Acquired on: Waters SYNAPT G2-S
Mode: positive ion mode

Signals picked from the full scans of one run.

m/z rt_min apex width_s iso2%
200.0768 7.22 1.2e3 15 -
110.0350 7.22 1.2e3 15 -
152.0570 7.27 4.2e3 16 -
220.1173 7.27 2.3e3 16 -
322.0538 7.27 2.1e3 16 -
251.0082 7.27 2.1e3 20 -
118.0868 7.33 3.0e5 25 -
160.9016 7.41 1.8e3 48 -
133.0323 7.41 1.5e3 23 -
176.8755 7.47 2.1e3 28 -
116.9686 7.55 1.9e3 20 -
799.2451 7.61 6.2e3 45 62
195.0359 7.61 4.1e3 20 -
178.1439 7.61 3.2e3 23 -
721.5046 7.61 1.2e3 45 -
200.1219 7.74 7.2e3 16 -
141.0482 7.74 2.8e3 20 -
276.1794 7.74 2.2e3 12 -
244.1114 7.74 2.2e3 16 -
179.0356 7.74 2.0e3 28 -
137.0713 7.80 1.2e4 12 -
283.1213 7.80 2.4e3 25 -
217.1045 7.80 1.7e3 52 -
281.1055 7.88 1.5e3 25 -
132.1021 7.88 1.2e3 25 -
138.0552 7.94 1.0e5 16 1
120.1023 7.94 3.6e4 16 -
262.1643 7.94 3.5e4 16 -
122.0716 7.94 2.9e4 21 -
144.0480 7.94 2.7e4 21 -
102.0917 7.94 1.4e4 16 -
265.1115 7.94 9.9e3 21 -
134.1178 7.94 5.5e3 36 -
174.1123 7.94 2.4e3 21 -
204.1230 8.02 1.3e5 20 1
145.0500 8.02 1.6e4 17 33
216.0542 8.02 2.9e3 17 -
136.0759 8.08 1.1e4 20 -
123.0444 8.08 7.5e3 15 -
119.0496 8.08 7.2e3 15 -
165.0549 8.08 6.9e3 20 -
201.9336 8.08 6.0e3 48 -
160.0969 8.08 4.4e3 17 -
182.0811 8.08 3.0e3 15 -
281.0495 8.08 2.9e3 32 -
233.0627 8.08 2.2e3 28 -
171.1493 8.08 2.1e3 56 -
200.0768 8.08 2.0e3 17 -
240.2317 8.08 1.9e3 63 -
169.9857 8.08 1.5e3 48 -
126.0224 8.16 2.6e4 25 5
163.9690 8.16 5.4e3 28 -
108.0118 8.16 5.2e3 25 -
124.0247 8.16 4.6e3 81 -
364.9029 8.16 3.7e3 28 -
185.9598 8.16 2.9e3 52 -
413.9988 8.16 2.4e3 15 -
288.9835 8.16 2.3e3 20 -
188.1278 8.16 2.2e3 28 -
401.2477 8.16 1.9e3 17 -
332.9551 8.16 1.6e3 25 -
189.0182 8.16 1.5e3 33 -
473.9343 8.16 1.4e3 20 -
366.9009 8.16 1.4e3 25 -
511.8992 8.16 1.4e3 20 -
241.1544 8.21 3.4e3 109 -
188.1757 8.21 2.6e3 28 -
348.9292 8.21 2.4e3 28 -
200.1272 8.21 1.3e3 20 -
311.1592 8.27 8.8e3 15 -
205.0680 8.27 6.9e3 23 -
836.2279 8.27 2.2e3 40 -
168.0440 8.27 2.2e3 12 -
762.2145 8.27 2.0e3 88 -
139.0507 8.27 1.7e3 23 -
148.0970 8.27 1.3e3 28 -
228.0974 8.27 1.3e3 23 -
123.0557 8.35 4.7e3 16 -
344.0308 8.35 2.7e3 20 -
202.0682 8.35 2.3e3 20 -
158.9965 8.35 1.9e3 20 -
219.0171 8.35 1.8e3 12 -
143.0193 8.35 1.5e3 23 -
328.0540 8.35 1.5e3 20 -
141.0662 8.35 1.4e3 33 -
248.1489 8.41 2.2e5 21 2
203.0524 8.41 2.7e4 21 -
189.0757 8.41 8.7e3 16 -
157.0609 8.41 2.7e3 16 -
226.1799 8.41 2.1e3 53 -
103.0392 8.41 1.7e3 21 -
111.0557 8.41 1.7e3 16 -
279.0381 8.41 1.5e3 20 -
198.0876 8.49 8.2e3 16 -
110.0719 8.49 4.9e3 12 -
130.0503 8.49 3.3e3 12 -
156.0768 8.49 2.9e3 12 -
348.1691 8.49 1.9e3 16 -
399.0880 8.49 1.3e3 16 -
116.0711 8.54 7.0e3 23 -
153.0408 8.54 5.7e3 16 -
219.0260 8.54 4.7e3 25 -
162.1124 8.62 2.5e3 20 -
204.1342 8.68 1.1e4 20 -
429.2396 8.68 1.3e3 65 -
160.9017 8.74 4.3e3 40 -
233.0783 8.74 2.0e3 45 -
375.2132 8.74 1.3e3 44 -
176.8756 8.82 1.3e5 28 20
186.1062 8.82 1.3e5 17 4
268.0516 8.82 9.8e4 17 11
230.0957 8.82 8.3e4 17 4
457.1672 8.82 2.3e4 17 8
127.0330 8.82 2.2e4 20 -
164.9885 8.82 1.7e4 17 -
184.0905 8.82 1.4e4 20 -
176.1282 8.82 1.2e4 17 -
306.0071 8.82 9.4e3 17 -
495.1226 8.82 9.4e3 13 -
180.9832 8.82 8.1e3 17 -
779.1477 8.82 6.8e3 28 65
452.6981 8.82 6.3e3 25 -
224.0616 8.82 6.0e3 17 -
314.7868 8.82 5.4e3 25 -
370.7527 8.82 4.5e3 28 -
208.9778 8.82 3.6e3 13 -
245.1062 8.82 3.4e3 20 -
454.6962 8.82 3.4e3 25 -
246.9336 8.82 3.1e3 13 -
508.6642 8.82 2.8e3 20 -
590.6094 8.82 2.6e3 20 83
372.7505 8.82 2.6e3 25 -
310.1150 8.82 2.6e3 17 -
209.0383 8.82 2.5e3 13 -
398.0928 8.82 2.4e3 13 -
707.1277 8.82 2.2e3 28 -
326.1095 8.82 2.2e3 17 -
283.0623 8.82 2.1e3 20 -
316.7851 8.82 2.0e3 32 -
228.0799 8.82 2.0e3 25 -
180.8717 8.82 2.0e3 28 -
321.1303 8.82 1.8e3 45 -
166.9859 8.82 1.8e3 13 -
510.6618 8.82 1.7e3 28 -
252.0784 8.82 1.5e3 13 -
436.7237 8.82 1.4e3 35 -
365.1568 8.82 1.3e3 45 -
652.6128 8.82 1.3e3 25 -
245.1604 8.88 6.1e3 17 -
705.1292 8.88 3.2e3 28 -
706.1310 8.88 2.7e3 28 -
612.1794 8.88 1.6e3 60 -
277.1040 8.88 1.6e3 48 -
552.6539 8.88 1.4e3 20 -
244.0743 8.88 1.2e3 17 -
335.1103 8.96 1.4e3 17 -
160.0972 9.02 2.5e4 24 -
100.0764 9.02 2.8e3 24 -
344.2055 9.02 2.4e3 12 -
224.1280 9.10 1.7e3 57 -
143.0820 9.15 3.0e4 17 -
417.2436 9.15 6.8e3 17 -
169.1339 9.15 3.4e3 41 -
187.1440 9.15 2.0e3 40 -
192.1230 9.21 3.3e3 32 71
275.1601 9.21 3.1e3 15 -
166.1074 9.21 1.2e3 37 -
186.1119 9.29 8.4e3 20 -
129.0663 9.35 1.6e4 17 -
189.1599 9.35 4.4e3 41 -
132.1022 9.35 1.9e3 21 -
173.1284 9.35 1.4e3 37 -
154.1344 9.43 9.8e3 17 -
240.2321 9.43 3.9e3 25 -
261.1262 9.43 3.7e3 13 -
194.1540 9.43 3.4e3 28 -
130.0867 9.43 3.4e3 41 -
268.2637 9.43 1.8e3 37 -
213.1237 9.43 1.6e3 21 -
310.2004 9.43 1.4e3 33 -
149.0236 9.43 1.3e3 28 -
469.0949 9.49 4.2e4 13 -
137.0462 9.49 4.9e3 20 -
162.2242 9.57 1.4e3 20 -
162.1130 9.63 3.1e6 20 1
103.0395 9.63 2.0e5 23 1
102.0919 9.63 5.0e4 23 -
162.4579 9.63 2.6e3 16 -
162.3915 9.63 1.5e3 20 -
170.0326 9.68 2.5e3 15 -
162.4117 9.68 2.2e3 20 -
162.4193 9.68 1.7e3 20 -
162.3242 9.68 1.6e3 20 -
162.4408 9.68 1.5e3 20 -
132.0772 9.76 8.7e4 16 -
144.1023 9.76 2.8e3 20 -
114.0666 9.76 1.6e3 20 -
833.2372 9.82 1.3e4 288 -
302.1593 9.82 4.4e3 12 -
170.0925 9.82 3.2e3 33 -
190.1435 9.82 2.3e3 17 -
316.1742 9.82 1.9e3 23 -
118.0867 9.90 6.6e3 50 -
100.0762 9.90 2.7e3 17 -
189.1596 9.90 2.3e3 40 -
415.0353 9.90 1.6e3 279 -
124.0873 9.96 2.5e3 41 -
130.0869 9.96 2.5e3 41 -
130.0503 10.04 9.3e4 15 -
146.0926 10.04 8.4e3 20 -
222.9881 10.04 7.1e3 20 -
185.0324 10.04 6.7e3 12 -
147.0767 10.04 6.5e3 12 -
102.0554 10.04 3.2e3 15 -
191.0403 10.04 2.2e3 17 -
304.1748 10.10 8.5e4 17 -
385.1276 10.10 3.7e4 17 6
136.0622 10.10 1.1e4 17 -
250.0740 10.10 7.3e3 17 -
229.1543 10.10 6.8e3 20 -
134.0274 10.10 4.0e3 17 -
129.0661 10.10 2.3e3 25 -
288.1657 10.10 1.8e3 12 -
359.2025 10.15 4.0e4 15 -
176.1032 10.15 6.0e3 15 -
216.1232 10.15 3.6e3 20 -
236.1489 10.15 2.9e3 20 -
231.1707 10.15 2.7e3 17 -
110.0717 10.23 4.0e4 24 -
156.0770 10.23 2.6e4 24 2
334.1855 10.23 1.3e4 13 -
761.2168 10.23 6.3e3 299 -
836.2337 10.23 2.8e3 255 14
213.1230 10.23 1.8e3 45 -
721.5075 10.23 1.3e3 37 -
244.0745 10.23 1.2e3 20 -
146.1179 10.29 8.2e4 17 -
248.1122 10.29 1.0e4 12 -
217.1289 10.29 7.3e3 17 -
123.0557 10.29 2.1e3 28 -
156.9621 10.29 1.9e3 25 -
288.2270 10.29 1.3e3 17 -
224.1283 10.29 1.2e3 53 -
332.1690 10.37 8.8e3 17 -
290.1591 10.43 5.3e4 17 -
176.1279 10.43 2.3e3 17 -
213.0748 10.43 2.2e3 25 -
288.1430 10.43 2.2e3 13 -
209.1725 10.43 1.3e3 35 -
721.5007 10.43 1.3e3 40 -
160.1335 10.51 2.1e5 15 1
101.0602 10.51 1.9e4 15 -
217.1044 10.51 3.7e3 45 -
144.9279 10.51 3.5e3 33 -
446.8448 10.51 1.3e3 17 -
276.1439 10.57 5.1e4 25 -
128.9539 10.57 1.4e4 24 -
195.0028 10.57 7.7e3 12 -
262.1286 10.57 5.8e3 17 -
274.9101 10.57 3.1e3 17 -
252.1438 10.57 3.0e3 17 -
176.9927 10.57 2.2e3 12 -
340.8811 10.57 2.2e3 17 -
273.1667 10.57 1.6e3 57 -
234.9174 10.57 1.6e3 20 -
186.9118 10.57 1.3e3 12 -
380.8724 10.57 1.2e3 24 -
258.1103 10.63 1.2e6 15 1
104.1076 10.63 6.2e5 15 -
280.0916 10.63 5.7e5 20 1
221.0186 10.63 1.9e5 20 1
537.1931 10.63 1.0e5 12 -
184.0736 10.63 4.6e4 15 -
296.0655 10.63 3.9e4 20 9
342.1126 10.63 1.5e4 20 -
198.9744 10.63 1.1e4 15 -
334.1854 10.63 1.1e4 15 -
125.0003 10.63 1.0e4 15 -
236.9922 10.63 6.1e3 17 -
240.0995 10.63 5.0e3 12 -
336.0864 10.63 3.6e3 20 -
368.1092 10.63 3.2e3 17 -
400.1155 10.63 3.2e3 17 -
362.0835 10.63 2.9e3 12 -
164.9303 10.63 2.7e3 15 -
360.1239 10.63 2.3e3 20 -
386.1197 10.63 1.4e3 17 -
365.1044 10.71 2.3e5 20 3
267.0445 10.71 1.3e4 17 -
145.0498 10.71 1.1e4 20 -
325.1122 10.71 8.9e3 20 -
289.0269 10.71 4.6e3 17 -
147.0028 10.71 3.1e3 17 -
364.0939 10.71 3.1e3 17 -
245.0623 10.71 2.2e3 21 -
360.1482 10.71 1.9e3 20 -
290.1808 10.71 1.3e3 25 -
381.0781 10.76 7.3e3 21 -
163.0601 10.76 4.9e3 20 -
127.0395 10.76 2.6e3 20 -
361.2067 10.76 1.6e3 21 -
261.1303 10.76 1.3e3 33 -
485.1260 10.76 1.2e3 17 -
306.1541 10.84 2.1e4 13 -
369.2121 10.84 5.4e3 20 -
189.1232 10.84 2.2e3 21 -
129.1025 10.84 1.3e3 17 -
110.0717 10.90 1.6e4 77 -
156.0771 10.90 1.1e4 70 -
164.9205 10.90 7.3e3 17 -
357.2128 10.90 6.3e3 25 -
306.8512 10.90 3.0e3 12 -
206.1516 10.90 2.3e3 142 -
180.8944 10.90 1.7e3 17 -
304.1611 10.98 3.9e3 12 -
260.1711 10.98 1.9e3 15 -
124.0872 10.98 1.4e3 93 -
344.1455 11.04 3.0e3 15 -
310.1753 11.04 3.0e3 32 -
348.0692 11.10 2.0e4 15 -
136.0625 11.10 6.6e3 15 -
763.2162 11.18 1.2e3 239 -
478.1056 11.24 2.0e3 17 -
401.2130 11.32 3.4e3 21 -
688.1961 11.51 2.0e3 239 -
612.1853 11.51 1.3e3 48 -
429.0888 11.85 1.6e3 20 -
449.0762 11.85 1.6e3 12 -
465.0501 11.85 1.4e3 12 -
664.1684 11.92 7.0e3 12 -
427.0931 11.92 6.5e3 15 -
298.0517 11.92 5.1e3 15 -
312.1642 11.98 1.5e3 25 -
134.1179 12.18 1.5e3 218 -
163.0602 12.40 4.2e3 20 -
543.1295 12.45 2.5e4 17 11
613.1563 12.45 2.4e4 12 -
527.1558 12.45 2.3e4 17 -
325.1121 12.45 1.6e4 20 -
145.0498 12.45 5.2e3 17 -
240.2319 12.45 3.9e3 286 -
484.1137 12.45 3.5e3 12 -
375.0967 12.45 1.3e3 37 -
127.0392 12.45 1.2e3 17 -
298.0223 12.45 1.2e3 28 -
328.6944 12.51 1.6e3 32 -
299.0195 12.51 1.2e3 206 -
166.1076 12.59 1.6e3 296 -
184.0734 12.87 6.1e4 15 1
262.0498 12.87 5.9e3 17 -
125.0005 12.87 3.1e3 17 -
286.0850 12.93 2.1e3 20 -
268.2632 13.40 1.7e3 295 -
663.4549 13.54 1.3e3 45 -
689.2104 13.73 2.9e3 17 -
705.1819 13.73 2.9e3 17 -
325.1118 13.73 2.4e3 17 -
162.9879 13.87 2.4e3 251 -
140.9674 13.93 2.1e3 226 -
240.9646 13.93 1.3e3 166 -
298.0222 13.93 1.2e3 72 -
170.9777 14.07 3.4e3 238 -
177.0033 14.07 3.0e3 190 -
401.0710 14.14 2.9e3 193 -
203.1503 14.28 1.1e4 28 -
399.0349 14.34 1.9e3 153 -
156.9621 14.48 7.2e3 238 -
100.0761 14.48 2.1e3 32 -
173.9886 14.48 1.2e3 182 -
246.1810 14.54 4.7e4 32 2
150.1127 14.54 2.0e3 311 -
266.1598 14.62 1.4e3 28 -
205.0345 14.67 4.9e3 246 -
138.9517 14.67 2.8e3 218 -
155.9782 14.75 1.4e3 64 -
180.9983 14.87 2.8e3 226 -
374.9984 14.87 2.3e3 186 -
245.0268 14.87 1.5e3 195 -
239.0010 14.95 2.7e3 162 -
263.0373 15.01 9.8e3 203 -
297.0215 15.01 6.9e3 198 -
161.0241 15.01 2.0e3 153 -
383.0607 15.01 1.7e3 153 -
359.0244 15.09 2.7e3 175 -
357.2482 15.15 3.9e3 40 -
143.0138 15.15 1.4e3 137 -
832.2353 15.28 6.1e4 28 67
417.0440 15.28 3.1e3 195 -
281.0481 15.34 2.0e4 235 13
103.9561 15.34 1.5e3 320 -
194.8865 15.34 1.2e3 80 -
192.8881 15.56 1.3e3 85 -
813.6351 15.56 1.3e3 33 -
341.0168 15.62 5.5e3 171 -
792.6976 15.62 1.3e3 28 -
801.6362 15.62 1.2e3 20 -
415.0352 15.70 5.6e3 216 -
821.7336 15.70 2.2e3 28 -
417.0343 15.70 1.9e3 62 -
837.7547 15.70 1.7e3 28 -
